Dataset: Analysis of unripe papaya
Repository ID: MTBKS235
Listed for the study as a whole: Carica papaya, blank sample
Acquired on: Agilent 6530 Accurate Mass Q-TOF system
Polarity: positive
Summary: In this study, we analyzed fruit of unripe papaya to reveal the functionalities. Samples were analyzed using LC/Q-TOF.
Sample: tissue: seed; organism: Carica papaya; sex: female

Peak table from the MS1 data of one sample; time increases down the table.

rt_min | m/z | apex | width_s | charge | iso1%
19.41 | 217.105 | 1.4e3 | 5 | - | -
19.48 | 108.073 | 1.6e3 | 16 | - | -
19.51 | 152.036 | 1.2e3 | 18 | - | -
19.52 | 149.951 | 1.7e3 | 60 | - | -
19.53 | 185.112 | 2.9e3 | 19 | - | -
19.53 | 182.968 | 1.3e3 | 6 | - | -
19.55 | 149.046 | 1.2e3 | 3 | - | -
19.56 | 145.120 | 1.2e3 | 5 | - | -
19.56 | 128.023 | 1.2e3 | 19 | - | -
19.59 | 152.034 | 1.2e3 | 7 | - | -
19.60 | 511.313 | 1.4e3 | 5 | - | -
19.62 | 223.987 | 1.9e3 | 42 | - | -
19.63 | 347.079 | 1.2e3 | 3 | - | -
19.64 | 165.136 | 1.4e3 | 19 | - | -
19.65 | 184.023 | 2.0e3 | 6 | - | -
19.65 | 368.056 | 2.5e3 | 6 | - | -
19.67 | 384.031 | 1.4e3 | 3 | - | -
19.67 | 158.967 | 1.7e3 | 4 | - | -
19.72 | 334.713 | 1.8e3 | 4 | - | -
19.75 | 305.253 | 1.5e3 | 4 | - | -
19.75 | 182.969 | 1.6e3 | 8 | - | -
19.80 | 182.967 | 1.5e3 | 3 | - | -
19.81 | 185.111 | 1.2e3 | 2 | - | -
19.82 | 171.100 | 1.6e3 | 4 | - | -
19.87 | 152.036 | 1.1e3 | 16 | - | -
19.89 | 182.966 | 1.5e3 | 4 | - | -
19.95 | 143.000 | 2.4e3 | 338 | - | -
19.96 | 182.969 | 1.1e3 | 1 | - | -
20.02 | 238.178 | 2.3e3 | 38 | - | -
20.04 | 326.253 | 1.1e3 | 5 | - | -
20.04 | 182.965 | 1.3e3 | 2 | - | -
20.05 | 158.001 | 1.2e3 | 47 | - | -
20.05 | 326.248 | 1.3e3 | 2 | - | -
20.06 | 209.080 | 1.1e3 | 3 | - | -
20.09 | 224.183 | 2.1e3 | 3 | - | -
20.11 | 182.970 | 1.1e3 | 5 | - | -
20.12 | 224.184 | 2.3e3 | 6 | - | -
20.12 | 182.966 | 1.2e3 | 6 | - | -
20.12 | 326.249 | 1.2e3 | 2 | - | -
20.15 | 208.160 | 1.2e3 | 8 | - | -
20.17 | 223.987 | 2.2e3 | 42 | - | -
20.18 | 128.023 | 1.2e3 | 15 | - | -
20.20 | 246.132 | 1.4e3 | 3 | - | -
20.21 | 182.969 | 1.3e3 | 5 | - | -
20.25 | 493.359 | 3.2e3 | 7 | - | -
20.25 | 152.036 | 1.4e3 | 5 | - | -
20.34 | 129.052 | 2.1e3 | 21 | - | -
20.34 | 128.022 | 1.1e3 | 3 | - | -
20.37 | 198.936 | 1.3e3 | 4 | - | -
20.42 | 129.051 | 1.5e3 | 6 | - | -
20.47 | 128.023 | 1.2e3 | 13 | - | -
20.51 | 183.078 | 2.7e3 | 2 | - | -
20.54 | 182.968 | 1.4e3 | 11 | - | -
20.54 | 184.113 | 1.3e3 | 8 | - | -
20.55 | 158.964 | 1.8e3 | 18 | - | -
20.57 | 140.955 | 1.2e3 | 5 | - | -
20.65 | 182.973 | 1.3e3 | 2 | - | -
20.66 | 158.966 | 1.6e3 | 9 | - | -
20.67 | 198.938 | 1.3e3 | 50 | - | -
20.69 | 238.178 | 2.0e3 | 24 | 2 | 34
20.70 | 183.098 | 1.9e3 | 7 | - | -
20.72 | 198.938 | 1.6e3 | 2 | - | -
20.74 | 211.166 | 1.2e3 | 6 | - | -
20.74 | 128.024 | 1.2e3 | 26 | - | -
20.82 | 158.963 | 1.8e3 | 5 | - | -
20.83 | 158.966 | 1.6e3 | 2 | - | -
20.88 | 182.971 | 1.3e3 | 3 | - | -
20.88 | 152.039 | 1.1e3 | 6 | - | -
20.91 | 342.260 | 3.0e3 | 4 | - | -
20.92 | 152.044 | 1.3e3 | 5 | - | -
20.92 | 169.049 | 1.1e3 | 7 | - | -
20.96 | 112.006 | 1.9e3 | 68 | - | -
20.96 | 182.971 | 1.4e3 | 2 | - | -
20.96 | 161.094 | 1.1e3 | 5 | - | -
20.97 | 255.937 | 1.2e3 | 5 | - | -
21.02 | 149.951 | 1.5e3 | 21 | - | -
21.04 | 152.037 | 1.2e3 | 9 | - | -
21.04 | 198.938 | 1.5e3 | 17 | - | -
21.08 | 149.951 | 1.3e3 | 6 | - | -
21.09 | 112.004 | 1.7e3 | 3 | - | -
21.11 | 255.937 | 1.2e3 | 6 | - | -
21.11 | 182.965 | 1.2e3 | 3 | - | -
21.12 | 187.224 | 1.1e3 | 3 | - | -
21.13 | 158.966 | 1.8e3 | 24 | - | -
21.16 | 182.969 | 1.2e3 | 3 | - | -
21.21 | 475.349 | 1.3e3 | 6 | - | -
21.28 | 238.174 | 1.2e3 | 2 | - | -
21.34 | 463.229 | 2.1e3 | 5 | 1 | 30
21.36 | 163.074 | 1.1e3 | 9 | - | -
21.36 | 158.965 | 1.9e3 | 31 | - | -
21.40 | 182.964 | 1.2e3 | 4 | - | -
21.41 | 198.936 | 1.3e3 | 3 | - | -
21.43 | 152.034 | 1.3e3 | 3 | - | -
21.48 | 198.940 | 1.3e3 | 3 | - | -
21.49 | 182.972 | 1.2e3 | 2 | - | -
21.52 | 384.291 | 1.2e3 | 10 | - | -
21.53 | 153.029 | 1.2e3 | 3 | - | -
21.56 | 149.951 | 1.4e3 | 28 | - | -
21.60 | 128.023 | 1.2e3 | 23 | - | -
21.62 | 308.219 | 2.2e3 | 4 | - | -
21.63 | 163.073 | 1.3e3 | 13 | - | -
21.63 | 152.036 | 1.1e3 | 11 | - | -
21.67 | 230.174 | 1.2e3 | 2 | - | -
21.70 | 198.936 | 1.4e3 | 11 | - | -
21.71 | 230.171 | 1.2e3 | 2 | - | -
21.74 | 158.967 | 1.6e3 | 9 | - | -
21.77 | 182.971 | 1.4e3 | 3 | - | -
21.81 | 198.938 | 1.3e3 | 16 | - | -
21.82 | 239.126 | 1.2e3 | 11 | - | -
21.86 | 158.964 | 1.6e3 | 5 | - | -
21.89 | 182.970 | 1.2e3 | 2 | - | -
21.92 | 152.035 | 1.2e3 | 1 | - | -
21.94 | 163.072 | 1.2e3 | 2 | - | -
21.94 | 238.178 | 1.7e3 | 29 | - | -
21.98 | 216.193 | 1.2e3 | 5 | - | -
22.01 | 198.940 | 1.2e3 | 2 | - | -
22.01 | 238.177 | 1.2e3 | 3 | - | -
22.02 | 158.963 | 1.4e3 | 2 | - | -
22.04 | 198.936 | 1.4e3 | 9 | - | -
22.05 | 238.181 | 1.6e3 | 2 | - | -
22.08 | 171.147 | 1.4e3 | 20 | - | -
22.09 | 111.042 | 2.4e3 | 10 | - | -
22.10 | 128.024 | 1.2e3 | 5 | - | -
22.11 | 239.129 | 1.2e3 | 11 | - | -
22.12 | 182.966 | 1.3e3 | 3 | - | -
22.12 | 115.075 | 1.4e3 | 12 | - | -
22.13 | 152.035 | 1.4e3 | 20 | - | -
22.16 | 128.021 | 1.6e3 | 1 | - | -
22.17 | 182.968 | 1.2e3 | 3 | - | -
22.21 | 238.178 | 1.1e3 | 10 | - | -
22.23 | 182.966 | 1.5e3 | 5 | - | -
22.26 | 223.986 | 2.2e3 | 115 | - | -
22.26 | 143.069 | 1.4e3 | 6 | - | -
22.29 | 198.938 | 1.3e3 | 9 | - | -
22.30 | 128.023 | 1.3e3 | 20 | - | -
22.31 | 239.127 | 1.6e3 | 5 | - | -
22.31 | 123.043 | 1.8e3 | 6 | - | -
22.35 | 112.006 | 2.2e3 | 29 | - | -
22.35 | 152.035 | 1.2e3 | 10 | - | -
22.36 | 255.936 | 1.3e3 | 16 | - | -
22.36 | 158.966 | 1.8e3 | 53 | - | -
22.38 | 239.128 | 1.4e3 | 2 | - | -
22.38 | 238.178 | 1.4e3 | 2 | - | -
22.41 | 107.072 | 1.3e3 | 3 | - | -
22.41 | 97.968 | 1.5e3 | 16 | - | -
22.42 | 182.968 | 1.5e3 | 13 | - | -
22.46 | 239.127 | 1.6e3 | 6 | - | -
22.47 | 171.145 | 1.4e3 | 21 | - | -
22.53 | 239.126 | 1.4e3 | 4 | - | -
22.54 | 223.987 | 2.0e3 | 6 | - | -
22.54 | 152.034 | 1.4e3 | 6 | - | -
22.54 | 198.938 | 1.3e3 | 12 | - | -
22.56 | 238.177 | 1.3e3 | 6 | - | -
22.59 | 238.180 | 1.2e3 | 3 | - | -
22.61 | 143.000 | 2.6e3 | 185 | - | -
22.63 | 129.021 | 1.4e3 | 3 | - | -
22.64 | 239.129 | 1.7e3 | 3 | - | -
22.65 | 198.940 | 1.4e3 | 6 | - | -
22.68 | 239.125 | 1.6e3 | 3 | - | -
22.68 | 182.967 | 1.3e3 | 6 | - | -
22.68 | 238.176 | 1.2e3 | 9 | - | -
22.69 | 223.986 | 2.0e3 | 32 | - | -
22.81 | 238.178 | 1.2e3 | 5 | - | -
22.84 | 152.035 | 1.5e3 | 9 | - | -
22.84 | 182.966 | 1.2e3 | 2 | - | -
22.87 | 128.022 | 1.5e3 | 19 | - | -
22.87 | 239.128 | 1.9e3 | 14 | - | -
22.88 | 153.031 | 1.1e3 | 21 | - | -
22.89 | 182.972 | 1.3e3 | 2 | - | -
22.89 | 182.967 | 1.4e3 | 2 | - | -
22.90 | 493.329 | 1.4e3 | 5 | - | -
22.92 | 158.969 | 1.2e3 | 4 | - | -
22.94 | 198.937 | 1.3e3 | 18 | - | -
22.95 | 239.127 | 2.0e3 | 6 | - | -
22.97 | 158.964 | 1.3e3 | 4 | - | -
22.98 | 152.034 | 1.1e3 | 9 | - | -
22.99 | 128.021 | 1.4e3 | 6 | - | -
23.02 | 182.969 | 1.5e3 | 5 | - | -
23.04 | 348.271 | 1.6e3 | 9 | - | -
23.06 | 158.964 | 1.4e3 | 10 | - | -
23.07 | 223.988 | 1.8e3 | 2 | - | -
23.07 | 182.966 | 1.2e3 | 4 | - | -
23.11 | 152.035 | 1.1e3 | 2 | - | -
23.13 | 158.967 | 1.6e3 | 4 | - | -
23.13 | 163.073 | 2.0e3 | 16 | - | -
23.14 | 182.971 | 1.3e3 | 2 | - | -
23.15 | 171.146 | 1.2e3 | 11 | - | -
23.15 | 191.162 | 1.7e3 | 5 | - | -
23.17 | 223.986 | 1.7e3 | 5 | - | -
23.19 | 103.955 | 1.2e3 | 7 | - | -
23.20 | 182.967 | 1.5e3 | 8 | - | -
23.25 | 158.968 | 1.5e3 | 8 | - | -
23.25 | 97.968 | 1.4e3 | 19 | - | -
23.35 | 214.178 | 1.7e3 | 12 | - | -
23.35 | 255.936 | 1.3e3 | 14 | - | -
23.36 | 198.938 | 1.6e3 | 12 | - | -
23.36 | 168.049 | 2.9e3 | 61 | - | -
23.36 | 158.967 | 1.3e3 | 6 | - | -
23.38 | 115.075 | 1.5e3 | 7 | - | -
23.38 | 239.126 | 2.6e3 | 19 | - | -
23.41 | 128.023 | 1.2e3 | 25 | - | -
23.41 | 182.970 | 1.2e3 | 9 | - | -
23.41 | 152.035 | 1.1e3 | 10 | - | -
23.43 | 489.328 | 2.4e3 | 5 | 1 | 44
23.43 | 171.146 | 1.2e3 | 19 | - | -
23.45 | 261.112 | 1.4e3 | 2 | - | -
23.48 | 112.006 | 2.1e3 | 35 | - | -
23.49 | 173.151 | 1.6e3 | 6 | - | -
23.50 | 158.967 | 1.5e3 | 14 | - | -
23.53 | 152.035 | 1.2e3 | 13 | - | -
23.55 | 238.179 | 1.4e3 | 2 | - | -
23.61 | 182.969 | 1.6e3 | 12 | - | -
23.62 | 128.023 | 1.6e3 | 13 | - | -
23.63 | 128.020 | 1.2e3 | 2 | - | -
23.68 | 182.967 | 1.3e3 | 3 | - | -
23.68 | 103.955 | 1.2e3 | 19 | - | -
23.71 | 221.071 | 2.4e3 | 9 | - | -
23.71 | 238.176 | 1.3e3 | 6 | - | -
23.72 | 223.987 | 2.2e3 | 77 | - | -
23.72 | 299.180 | 2.1e3 | 5 | - | -
23.77 | 221.074 | 1.2e3 | 2 | - | -
23.78 | 182.969 | 1.4e3 | 1 | - | -
23.79 | 163.037 | 2.7e3 | 8 | - | -
23.80 | 152.035 | 1.3e3 | 9 | - | -
23.85 | 182.969 | 1.2e3 | 2 | - | -
23.87 | 128.024 | 1.3e3 | 6 | - | -
23.88 | 255.936 | 1.4e3 | 7 | - | -
23.90 | 112.006 | 2.0e3 | 24 | - | -
23.91 | 149.951 | 1.2e3 | 21 | - | -
23.92 | 182.967 | 1.3e3 | 1 | - | -
23.93 | 158.965 | 1.2e3 | 16 | - | -
23.94 | 163.175 | 3.5e3 | 4 | - | -
23.94 | 291.178 | 2.2e3 | 5 | - | -
23.95 | 239.248 | 2.1e3 | 2 | - | -
23.95 | 241.131 | 1.3e3 | 13 | - | -
23.96 | 256.151 | 1.6e3 | 7 | - | -
23.97 | 308.204 | 3.6e3 | 5 | - | -
23.98 | 191.162 | 1.8e3 | 6 | - | -
23.99 | 198.940 | 1.3e3 | 4 | - | -
23.99 | 182.967 | 1.2e3 | 4 | - | -
24.00 | 152.036 | 1.2e3 | 14 | - | -
24.04 | 256.155 | 1.3e3 | 4 | - | -
24.07 | 239.249 | 2.4e3 | 5 | - | -
24.07 | 256.152 | 1.4e3 | 4 | - | -
24.12 | 182.968 | 1.6e3 | 2 | - | -
24.15 | 238.179 | 1.2e3 | 5 | - | -
24.20 | 182.970 | 1.2e3 | 2 | - | -
24.21 | 158.966 | 1.2e3 | 4 | - | -
24.21 | 343.292 | 1.7e3 | 4 | 1 | 31
24.28 | 307.100 | 3.6e3 | 6 | - | -
24.28 | 263.116 | 1.2e3 | 5 | - | -
24.29 | 323.076 | 1.4e3 | 7 | - | -
24.29 | 158.967 | 1.2e3 | 4 | - | -
24.30 | 279.082 | 1.3e3 | 4 | - | -
24.31 | 278.085 | 1.7e3 | 10 | - | -
24.31 | 171.146 | 1.2e3 | 19 | - | -
24.31 | 308.102 | 1.2e3 | 6 | - | -
24.31 | 105.032 | 1.5e3 | 7 | - | -
24.35 | 152.033 | 1.2e3 | 2 | - | -
24.36 | 271.174 | 1.4e3 | 2 | - | -
24.36 | 198.938 | 1.5e3 | 9 | - | -
24.37 | 158.966 | 1.2e3 | 11 | - | -
24.45 | 122.963 | 1.2e3 | 9 | - | -
24.46 | 107.070 | 1.2e3 | 11 | - | -
24.48 | 199.178 | 3.0e3 | 6 | - | -
24.48 | 171.147 | 1.1e3 | 4 | - | -
24.51 | 158.968 | 1.3e3 | 3 | - | -
24.51 | 182.968 | 1.2e3 | 5 | - | -
24.51 | 198.940 | 1.2e3 | 3 | - | -
24.52 | 171.145 | 1.1e3 | 2 | - | -
24.56 | 182.966 | 1.2e3 | 3 | - | -
24.58 | 168.049 | 2.7e3 | 58 | - | -
24.60 | 152.036 | 1.3e3 | 11 | - | -
24.60 | 198.936 | 1.2e3 | 8 | - | -
24.63 | 182.970 | 1.2e3 | 3 | - | -
24.64 | 182.965 | 1.4e3 | 3 | - | -
24.66 | 128.024 | 1.3e3 | 3 | - | -
24.70 | 225.194 | 1.8e3 | 5 | - | -
24.71 | 286.271 | 1.8e3 | 4 | - | -
24.71 | 193.152 | 1.2e3 | 5 | - | -
24.72 | 182.970 | 1.3e3 | 3 | - | -
24.74 | 262.110 | 1.3e3 | 3 | - | -
24.77 | 171.147 | 1.4e3 | 10 | - | -
24.79 | 266.149 | 1.8e3 | 11 | - | -
24.80 | 223.989 | 1.7e3 | 3 | - | -
24.80 | 211.166 | 1.1e3 | 9 | - | -
24.82 | 301.282 | 3.3e3 | 5 | - | -
24.82 | 250.175 | 3.0e3 | 16 | - | -
24.84 | 112.006 | 1.9e3 | 58 | - | -
24.84 | 262.113 | 1.2e3 | 9 | - | -
24.85 | 182.968 | 1.5e3 | 8 | - | -
24.86 | 193.153 | 1.6e3 | 11 | - | -
24.89 | 255.936 | 1.2e3 | 17 | - | -
24.92 | 277.080 | 1.4e3 | 5 | - | -
24.94 | 240.129 | 2.0e3 | 3 | - | -
24.94 | 128.020 | 1.2e3 | 5 | - | -
24.96 | 198.938 | 1.2e3 | 15 | - | -
24.97 | 277.085 | 1.3e3 | 4 | - | -
24.98 | 182.966 | 1.3e3 | 3 | - | -
24.99 | 164.077 | 1.8e3 | 16 | - | -
24.99 | 270.168 | 1.6e3 | 23 | - | -
24.99 | 107.070 | 1.2e3 | 10 | - | -
24.99 | 240.128 | 2.0e3 | 2 | - | -
24.99 | 238.114 | 1.2e3 | 2 | - | -
25.01 | 254.136 | 2.2e3 | 4 | - | -
25.03 | 115.075 | 1.2e3 | 9 | - | -
25.04 | 171.147 | 1.2e3 | 9 | - | -
25.07 | 182.968 | 1.2e3 | 3 | - | -
25.07 | 87.044 | 1.2e3 | 7 | - | -
25.12 | 277.081 | 1.6e3 | 11 | - | -
25.15 | 181.120 | 1.2e3 | 5 | - | -
25.16 | 107.070 | 1.1e3 | 5 | - | -
25.16 | 128.022 | 1.3e3 | 31 | - | -
25.20 | 198.938 | 1.2e3 | 25 | - | -
25.21 | 171.148 | 1.2e3 | 6 | - | -
25.24 | 117.090 | 1.8e3 | 21 | - | -
25.24 | 277.082 | 1.3e3 | 18 | - | -
25.25 | 240.129 | 2.2e3 | 29 | 1 | 18
25.26 | 112.008 | 1.4e3 | 2 | - | -
25.26 | 107.070 | 1.2e3 | 3 | - | -
25.28 | 205.141 | 1.5e3 | 9 | - | -
25.28 | 182.968 | 1.2e3 | 3 | - | -
25.29 | 404.204 | 1.3e3 | 4 | - | -
25.32 | 224.062 | 1.3e3 | 4 | - | -
25.33 | 223.987 | 2.1e3 | 75 | - | -
25.35 | 171.145 | 1.3e3 | 6 | - | -
25.36 | 205.142 | 1.7e3 | 5 | - | -
25.36 | 268.151 | 1.6e3 | 2 | - | -
25.37 | 270.172 | 1.1e3 | 3 | - | -
25.38 | 171.147 | 1.4e3 | 16 | - | -
25.38 | 268.154 | 1.5e3 | 2 | - | -
25.38 | 182.971 | 1.3e3 | 3 | - | -
25.39 | 152.036 | 1.2e3 | 39 | - | -
25.40 | 259.092 | 1.4e3 | 5 | - | -
25.44 | 152.035 | 1.2e3 | 4 | - | -
25.46 | 270.168 | 1.5e3 | 19 | - | -
25.49 | 112.006 | 1.8e3 | 19 | - | -
25.50 | 489.327 | 3.3e3 | 6 | 1 | 36
25.50 | 184.131 | 2.0e3 | 6 | - | -
25.50 | 250.206 | 1.1e3 | 3 | - | -
25.52 | 288.251 | 1.2e3 | 5 | - | -
25.53 | 182.965 | 1.4e3 | 5 | - | -
25.55 | 240.129 | 1.5e3 | 23 | - | -
25.56 | 128.022 | 1.4e3 | 36 | - | -
25.62 | 200.236 | 1.8e3 | 4 | - | -
25.63 | 118.085 | 1.2e3 | 7 | - | -
25.65 | 301.177 | 1.5e3 | 5 | - | -
25.65 | 288.286 | 1.3e3 | 3 | - | -
25.67 | 182.967 | 1.4e3 | 3 | - | -
25.68 | 237.110 | 1.6e3 | 1 | - | -
25.68 | 205.142 | 1.4e3 | 32 | - | -
25.68 | 171.145 | 1.2e3 | 7 | - | -
25.69 | 302.265 | 1.6e3 | 2 | - | -
25.71 | 237.111 | 1.7e3 | 8 | - | -
25.72 | 267.192 | 3.3e3 | 6 | - | -
25.73 | 115.075 | 1.5e3 | 16 | - | -
25.73 | 219.183 | 1.3e3 | 5 | - | -
25.75 | 316.281 | 2.0e3 | 5 | - | -
25.78 | 270.168 | 1.3e3 | 18 | - | -
25.81 | 143.000 | 2.0e3 | 30 | - | -
25.84 | 158.968 | 1.2e3 | 1 | - | -
25.84 | 198.939 | 1.2e3 | 5 | - | -
25.84 | 258.240 | 3.3e3 | 5 | - | -
25.86 | 182.967 | 1.3e3 | 7 | - | -
25.87 | 387.177 | 1.2e3 | 7 | - | -
25.87 | 164.075 | 1.1e3 | 2 | - | -
25.89 | 171.147 | 1.2e3 | 9 | - | -
25.92 | 240.131 | 1.3e3 | 1 | - | -
25.93 | 168.049 | 2.7e3 | 151 | - | -
25.94 | 112.006 | 2.1e3 | 21 | - | -
25.99 | 225.192 | 2.6e3 | 6 | 1 | 21
26.00 | 225.145 | 1.5e3 | 2 | - | -
26.01 | 240.129 | 1.5e3 | 5 | - | -
26.03 | 316.282 | 2.8e3 | 2 | 1 | 25
26.05 | 158.150 | 1.2e3 | 3 | - | -
26.05 | 182.965 | 1.3e3 | 2 | - | -
26.05 | 198.938 | 1.3e3 | 39 | - | -
26.06 | 112.007 | 1.7e3 | 15 | - | -
26.11 | 129.052 | 2.1e3 | 6 | - | -
26.11 | 488.259 | 1.3e3 | 5 | - | -
26.12 | 147.064 | 1.9e3 | 6 | - | -
26.12 | 205.077 | 1.4e3 | 3 | - | -
26.12 | 790.373 | 1.8e3 | 4 | 1 | 49
26.12 | 430.200 | 1.7e3 | 6 | - | -
26.12 | 182.062 | 1.7e3 | 7 | - | -
26.14 | 407.213 | 1.7e3 | 5 | - | -
26.14 | 795.326 | 1.2e3 | 4 | - | -
26.14 | 390.185 | 1.6e3 | 2 | - | -
26.14 | 487.241 | 1.2e3 | 4 | - | -
26.14 | 370.171 | 1.1e3 | 6 | - | -
26.15 | 455.152 | 1.5e3 | 4 | - | -
26.16 | 514.244 | 2.9e3 | 7 | 1 | 27
26.19 | 223.987 | 1.6e3 | 9 | - | -
26.19 | 143.000 | 2.0e3 | 42 | - | -
26.20 | 205.143 | 1.2e3 | 5 | - | -
26.26 | 171.146 | 1.3e3 | 12 | - | -
26.27 | 205.140 | 1.6e3 | 8 | - | -
26.27 | 219.173 | 1.8e3 | 5 | - | -
26.28 | 204.136 | 2.7e3 | 5 | - | -
26.29 | 172.166 | 1.9e3 | 6 | - | -
